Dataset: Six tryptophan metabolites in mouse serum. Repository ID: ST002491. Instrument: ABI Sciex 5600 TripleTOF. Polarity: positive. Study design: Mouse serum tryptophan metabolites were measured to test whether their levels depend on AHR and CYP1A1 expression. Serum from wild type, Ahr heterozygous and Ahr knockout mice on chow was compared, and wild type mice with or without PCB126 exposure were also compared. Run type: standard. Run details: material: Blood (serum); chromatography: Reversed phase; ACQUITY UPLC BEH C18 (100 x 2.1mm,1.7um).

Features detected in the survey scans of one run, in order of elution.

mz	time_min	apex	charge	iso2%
241.8859	3.29	2.0e2	-	-
184.9857	3.29	2.0e2	-	-
247.8942	3.29	1.8e2	-	-
371.3147	3.29	1.7e2	-	-
140.9610	3.29	1.5e2	-	-
343.8411	3.29	1.2e2	-	-
191.1038	3.29	1.0e2	-	-
185.0432	3.29	8.4e1	-	-
146.9355	3.29	7.5e1	-	-
443.2608	3.29	5.2e1	-	-
76.0387	3.29	4.3e1	-	-
176.9839	3.33	9.9e1	-	-
295.8523	3.33	9.2e1	-	-
262.8588	3.33	8.3e1	-	-
392.8140	3.33	7.5e1	-	-
214.9151	3.33	6.9e1	-	-
286.8321	3.33	6.0e1	-	-
225.9126	3.33	5.3e1	-	-
591.3727	3.33	5.2e1	-	-
101.9639	3.33	4.8e1	-	-
331.8160	3.33	3.4e1	-	-
60.0441	3.37	2.0e2	-	-
307.0837	3.37	9.6e1	-	-
203.9199	3.37	4.8e1	-	-
94.9649	3.37	4.6e1	-	-
187.9594	3.37	4.5e1	-	-
194.1176	3.41	6.1e2	-	-
234.0964	3.41	2.1e2	-	-
158.1554	3.41	8.4e1	-	-
315.1433	3.41	6.2e1	-	-
179.1043	3.41	5.9e1	-	-
193.9253	3.45	1.6e2	-	-
123.9656	3.45	1.2e2	-	-
251.1875	3.45	1.0e2	-	-
239.2370	3.45	8.8e1	-	-
253.9103	3.45	8.8e1	-	-
184.9249	3.45	8.3e1	-	-
144.9852	3.45	6.9e1	-	-
356.0699	3.45	5.4e1	-	-
256.8933	3.45	4.9e1	-	-
387.2356	3.49	4.1e2	-	-
313.1404	3.49	3.7e2	-	-
241.1054	3.49	3.1e2	-	-
178.1225	3.49	2.9e2	-	-
390.2560	3.49	2.8e2	-	-
475.2869	3.49	2.5e2	-	-
274.1715	3.49	2.5e2	-	-
165.0897	3.49	1.8e2	-	-
155.0676	3.49	1.4e2	-	-
387.1994	3.49	1.4e2	-	-
177.9501	3.49	1.4e2	-	-
191.9369	3.49	1.3e2	-	-
153.1265	3.49	1.2e2	-	-
144.0658	3.49	1.2e2	-	-
54.4970	3.49	1.1e2	-	-
374.2203	3.49	1.1e2	-	-
66.0186	3.49	9.4e1	-	-
167.0684	3.49	8.3e1	-	-
255.8318	3.49	8.2e1	-	-
243.0839	3.49	8.0e1	-	-
95.9742	3.49	7.6e1	-	-
120.9679	3.49	7.1e1	-	-
67.8041	3.49	6.5e1	-	-
103.9557	3.49	5.2e1	-	-
174.9556	3.53	7.3e1	-	-
55.0113	3.57	1.6e2	-	-
213.0759	3.57	9.4e1	-	-
459.2582	3.61	2.0e2	-	-
385.1240	3.61	1.2e2	-	-
233.0781	3.61	1.1e2	-	-
345.1888	3.61	8.3e1	-	-
332.2115	3.61	8.3e1	-	-
245.0776	3.61	6.6e1	-	-
83.0602	3.61	4.8e1	-	-
130.9324	3.61	4.7e1	-	-
217.1050	3.64	5.8e2	-	-
357.1896	3.64	3.6e2	-	-
489.3042	3.64	2.8e2	-	-
505.3367	3.64	2.6e2	-	-
367.2688	3.64	2.6e2	-	-
163.0762	3.64	2.3e2	-	-
187.0719	3.64	1.9e2	-	-
195.1212	3.64	1.9e2	-	-
369.1960	3.64	1.8e2	-	-
201.0731	3.64	1.6e2	-	-
200.0965	3.64	1.4e2	-	-
351.2373	3.64	1.4e2	-	-
302.1669	3.64	1.3e2	-	-
231.0822	3.64	1.3e2	-	-
150.9300	3.64	1.1e2	-	-
445.2768	3.64	1.1e2	-	-
352.2368	3.64	1.1e2	-	-
205.0830	3.64	7.3e1	-	-
293.1967	3.68	1.5e2	-	-
453.7818	3.68	1.1e2	-	-
216.1292	3.68	9.9e1	-	-
484.3556	3.68	6.7e1	-	-
67.5218	3.68	5.0e1	-	-
225.0742	3.68	3.4e1	-	-
69.0105	3.72	1.4e2	-	-
171.0628	3.72	1.1e2	-	-
109.1011	3.72	3.8e1	-	-
251.1852	3.80	1.9e2	-	-
140.9957	3.80	1.2e2	-	-
215.0662	3.80	8.7e1	-	-
255.0589	3.84	1.2e3	-	-
309.2271	3.84	4.0e2	-	-
401.2145	3.84	2.9e2	-	-
511.3415	3.84	2.5e2	-	-
445.1225	3.84	2.1e2	-	-
160.9661	3.84	2.0e2	-	-
371.3168	3.84	1.9e2	-	-
148.9319	3.84	1.8e2	-	-
77.9985	3.84	1.5e2	-	-
183.9282	3.84	1.3e2	-	-
210.9316	3.84	1.3e2	-	-
138.9740	3.84	1.2e2	-	-
111.9680	3.84	1.1e2	-	-
185.1155	3.84	1.0e2	-	-
253.1815	3.84	9.9e1	-	-
117.9576	3.84	9.4e1	-	-
139.1135	3.84	8.8e1	-	-
195.1002	3.84	8.4e1	-	-
136.9300	3.84	6.5e1	-	-
91.0543	3.84	4.7e1	-	-
140.0678	3.88	6.6e2	-	-
122.0963	3.88	2.5e2	-	-
173.0782	3.88	2.4e2	-	-
271.1171	3.88	2.2e2	-	-
414.2681	3.88	2.0e2	-	-
272.8801	3.88	1.9e2	-	-
366.0896	3.88	1.8e2	-	-
249.1839	3.88	1.5e2	-	-
387.1981	3.88	1.4e2	-	-
271.0327	3.88	1.4e2	-	-
90.9475	3.88	1.3e2	-	-
179.0681	3.88	9.6e1	-	-
70.0134	3.88	9.5e1	-	-
286.8304	3.88	8.1e1	-	-
123.0804	3.88	8.0e1	-	-
157.9665	3.88	7.5e1	-	-
214.1133	3.88	7.0e1	-	-
52.0055	3.88	5.4e1	-	-
206.0445	3.92	4.5e2	-	-
272.1570	3.92	8.6e1	-	-
215.0912	3.92	7.8e1	-	-
151.1116	3.92	6.9e1	-	-
153.0908	3.92	4.5e1	-	-
185.9246	3.96	8.6e1	-	-
279.0955	4.00	2.1e2	-	-
304.8933	4.00	1.9e2	-	-
126.9686	4.00	1.1e2	-	-
299.1123	4.00	1.1e2	-	-
123.9646	4.00	8.3e1	-	-
279.1839	4.00	7.3e1	-	-
158.1534	4.00	6.8e1	-	-
136.1117	4.00	6.7e1	-	-
199.0582	4.00	5.4e1	-	-
140.9615	4.00	5.2e1	-	-
425.3142	4.04	3.4e2	-	-
429.2458	4.04	2.7e2	-	-
467.3234	4.04	2.7e2	-	-
154.9662	4.04	2.6e2	-	-
211.0958	4.04	2.5e2	-	-
445.1196	4.04	2.0e2	-	-
221.1538	4.04	1.9e2	-	-
182.9834	4.04	1.8e2	-	-
296.8647	4.04	1.7e2	-	-
108.0797	4.04	1.5e2	-	-
115.9389	4.04	1.4e2	-	-
256.0795	4.04	1.2e2	-	-
390.2563	4.04	1.1e2	-	-
355.1084	4.04	1.1e2	-	-
181.9254	4.04	1.0e2	-	-
575.3405	4.04	8.9e1	-	-
247.8921	4.04	7.8e1	-	-
73.5317	4.04	7.5e1	-	-
121.0643	4.04	6.8e1	-	-
453.3053	4.08	2.6e2	-	-
445.2799	4.08	2.4e2	-	-
237.8639	4.08	2.0e2	-	-
113.0588	4.08	1.8e2	-	-
351.2431	4.08	1.6e2	-	-
275.1623	4.08	1.5e2	-	-
249.1864	4.08	1.4e2	-	-
216.1295	4.08	1.3e2	-	-
182.9854	4.08	9.3e1	-	-
228.0888	4.08	8.2e1	-	-
183.9641	4.08	8.2e1	-	-
145.0342	4.08	6.0e1	-	-
361.2339	4.12	9.4e1	-	-
384.3082	4.12	9.3e1	-	-
261.1302	4.16	5.9e2	-	-
432.2670	4.16	5.4e1	-	-
300.8740	4.16	4.7e1	-	-
447.2936	4.20	2.3e2	-	-
275.1100	4.20	1.4e2	-	-
287.1453	4.20	1.1e2	-	-
171.0991	4.20	1.0e2	-	-
505.3335	4.20	1.0e2	-	-
375.8468	4.20	9.6e1	-	-
547.3493	4.20	8.9e1	-	-
291.8615	4.20	8.5e1	-	-
217.1048	4.24	3.9e2	-	-
299.1465	4.24	3.9e2	-	-
126.9631	4.24	2.2e2	-	-
115.9629	4.24	1.9e2	-	-
393.2939	4.24	1.7e2	-	-
483.3507	4.24	1.6e2	-	-
157.9671	4.24	1.2e2	-	-
111.0819	4.24	1.0e2	-	-
169.0843	4.24	9.7e1	-	-
437.2786	4.24	7.8e1	-	-
157.0828	4.28	6.4e2	-	-
55.0099	4.28	2.5e2	-	-
149.0752	4.32	7.1e2	-	-
194.0747	4.32	5.5e2	-	-
217.0629	4.32	3.5e2	-	-
352.2382	4.32	7.7e1	-	-
316.1819	4.36	1.5e2	-	-
279.0935	4.36	1.5e2	-	-
355.0728	4.36	1.5e2	-	-
295.8521	4.36	1.4e2	-	-
223.9888	4.36	1.4e2	-	-
229.1048	4.36	1.3e2	-	-
215.0878	4.36	1.3e2	-	-
475.2884	4.36	1.2e2	-	-
116.0701	4.36	1.1e2	-	-
153.0902	4.36	9.8e1	-	-
98.9830	4.36	9.5e1	-	-
200.0975	4.36	9.5e1	-	-
185.9881	4.36	9.1e1	-	-
332.2107	4.36	8.7e1	-	-
225.0727	4.36	8.6e1	-	-
257.0992	4.36	7.7e1	-	-
223.0951	4.36	7.5e1	-	-
296.8585	4.36	7.1e1	-	-
363.0742	4.36	6.9e1	-	-
237.1081	4.36	6.7e1	-	-
244.1212	4.36	4.5e1	-	-
181.0832	4.40	2.3e2	-	-
517.2999	4.40	1.3e2	-	-
415.2304	4.40	1.2e2	-	-
355.0704	4.40	1.0e2	-	-
158.0949	4.40	9.9e1	-	-
141.0700	4.40	8.9e1	-	-
483.3567	4.40	8.7e1	-	-
230.8892	4.40	8.4e1	-	-
138.9710	4.40	8.0e1	-	-
139.1104	4.40	7.3e1	-	-
139.0741	4.40	6.3e1	-	-
94.9641	4.40	5.2e1	-	-
387.1948	4.44	1.3e2	-	-
307.0841	4.44	1.0e2	-	-
209.9422	4.44	9.9e1	-	-
330.1991	4.44	9.7e1	-	-
262.9125	4.44	8.7e1	-	-
120.9679	4.44	8.5e1	-	-
134.0809	4.44	8.2e1	-	-
234.0980	4.44	8.0e1	-	-
388.2383	4.44	7.0e1	-	-
123.0795	4.44	6.9e1	-	-
820.8655	4.44	6.8e1	-	-
151.0746	4.44	5.6e1	-	-
167.0684	4.44	4.6e1	-	-
114.0907	4.48	4.6e2	-	-
245.0993	4.48	8.9e1	-	-
55.0076	4.52	2.8e2	-	-
185.1143	4.52	2.5e2	-	-
225.1094	4.56	9.9e1	-	-
360.2074	4.60	1.0e2	-	-
109.9428	4.60	8.0e1	-	-
289.1276	4.60	7.8e1	-	-
178.1235	4.60	5.3e1	-	-
141.9354	4.60	4.9e1	-	-
133.9271	4.63	3.6e2	-	-
358.2002	4.63	3.0e2	-	-
239.0892	4.63	2.6e2	-	-
187.9250	4.63	2.2e2	-	-
393.2997	4.63	2.1e2	-	-
61.0072	4.63	2.0e2	-	-
89.5071	4.63	1.5e2	-	-
193.0831	4.63	1.5e2	-	-
70.0122	4.63	1.3e2	-	-
140.9970	4.63	1.2e2	-	-
547.3409	4.63	1.2e2	-	-
356.2801	4.63	1.1e2	-	-
583.4020	4.63	9.5e1	-	-
179.1046	4.63	8.8e1	-	-
171.0629	4.63	7.7e1	-	-
305.1569	4.67	1.1e3	-	-
207.0629	4.67	1.6e2	-	-
123.9642	4.67	7.3e1	-	-
113.0585	4.67	7.0e1	-	-
272.1556	4.67	6.4e1	-	-
204.0958	4.67	5.7e1	-	-
319.1372	4.71	1.4e2	-	-
287.1443	4.71	9.2e1	-	-
275.1562	4.71	6.0e1	-	-
351.2377	4.75	2.1e2	-	-
142.9609	4.75	1.8e2	-	-
429.2445	4.75	1.2e2	-	-
278.0739	4.75	9.0e1	-	-
185.9221	4.75	8.1e1	-	-
160.9661	4.75	7.9e1	-	-
396.2663	4.75	6.8e1	-	-
228.0856	4.75	6.7e1	-	-
286.8345	4.75	5.7e1	-	-
279.8617	4.75	5.1e1	-	-
150.9296	4.75	3.8e1	-	-
185.0784	4.79	2.5e2	1	-
149.0228	4.79	2.3e2	-	-
369.1941	4.79	1.7e2	-	-
414.2689	4.79	1.4e2	-	-
183.1008	4.79	1.4e2	-	-
384.3111	4.79	1.4e2	-	-
505.3431	4.79	1.2e2	-	-
533.3334	4.79	1.2e2	-	-
214.1122	4.79	1.0e2	-	-
214.9151	4.79	9.8e1	-	-
269.0974	4.79	9.5e1	-	-
445.2404	4.79	9.0e1	-	-
299.1128	4.79	8.4e1	-	-
541.3972	4.79	6.9e1	-	-
283.1145	4.79	5.6e1	-	-
205.0839	4.79	5.2e1	-	-
397.1928	4.79	4.8e1	-	-
130.1581	4.83	7.4e2	-	-
249.1830	4.83	3.0e2	-	-
373.0997	4.83	2.7e2	-	-
165.0900	4.83	2.2e2	-	-
446.1222	4.83	1.9e2	-	-
237.8640	4.83	1.4e2	-	-
171.1000	4.83	1.4e2	-	-
288.9208	4.83	1.3e2	-	-
251.1829	4.83	1.2e2	-	-
385.2215	4.83	1.2e2	-	-
235.0948	4.83	9.3e1	-	-
503.3191	4.83	9.1e1	-	-
107.9495	4.83	8.4e1	-	-
139.9865	4.83	8.4e1	-	-
408.7897	4.83	8.2e1	-	-
219.1741	4.83	7.5e1	-	-
297.8747	4.83	7.0e1	-	-
153.1272	4.83	4.2e1	-	-
295.8520	4.87	7.7e1	-	-
419.3133	4.87	5.8e1	-	-
276.1178	4.87	4.5e1	-	-
345.1856	4.91	7.4e1	-	-
392.8173	4.91	7.1e1	-	-
191.9372	4.95	7.0e1	-	-
219.8967	4.95	6.7e1	-	-
237.1092	4.95	5.3e1	-	-
132.9648	4.95	4.2e1	-	-
525.3631	4.99	1.6e2	-	-
275.1616	4.99	1.1e2	-	-
512.3466	4.99	1.0e2	-	-
301.0743	4.99	1.0e2	-	-
239.1499	4.99	7.7e1	-	-
167.0693	4.99	7.1e1	-	-
172.9770	5.03	3.0e2	-	-
153.0894	5.03	2.8e2	-	-
327.1798	5.03	1.9e2	-	-
298.8715	5.03	1.5e2	-	-
279.0924	5.03	1.5e2	-	-
415.2302	5.03	1.4e2	-	-
54.4964	5.03	1.4e2	-	-
484.3532	5.03	1.2e2	-	-
390.2547	5.03	1.2e2	-	-
157.9651	5.03	1.2e2	-	-
155.1061	5.03	1.2e2	-	-
125.0582	5.03	1.1e2	-	-
301.1385	5.03	1.1e2	-	-
195.1221	5.03	1.0e2	-	-
174.9545	5.03	9.9e1	-	-
229.0691	5.03	8.5e1	-	-
241.0678	5.03	7.7e1	-	-
94.9646	5.03	7.3e1	-	-
78.9984	5.03	4.4e1	-	-
139.0759	5.03	4.4e1	-	-
183.9248	5.07	6.9e1	-	-
360.2082	5.07	6.8e1	-	-
526.3642	5.11	5.3e1	-	-
91.0528	5.11	4.7e1	-	-
349.1831	5.15	6.7e2	-	-
536.1652	5.15	6.2e1	-	-
107.9490	5.15	5.2e1	-	-
115.0746	5.19	6.3e2	-	-
262.8602	5.19	1.5e2	-	-
161.0112	5.19	1.1e2	-	-
368.2673	5.19	1.1e2	-	-
184.9613	5.19	8.0e1	-	-
185.9241	5.19	7.8e1	-	-
87.0434	5.19	6.8e1	-	-
327.0775	5.19	5.2e1	-	-
204.0985	5.19	3.8e1	-	-
426.3097	5.23	2.4e2	-	-
511.3429	5.23	2.3e2	-	-
215.0889	5.23	2.3e2	-	-
279.0954	5.23	2.3e2	-	-
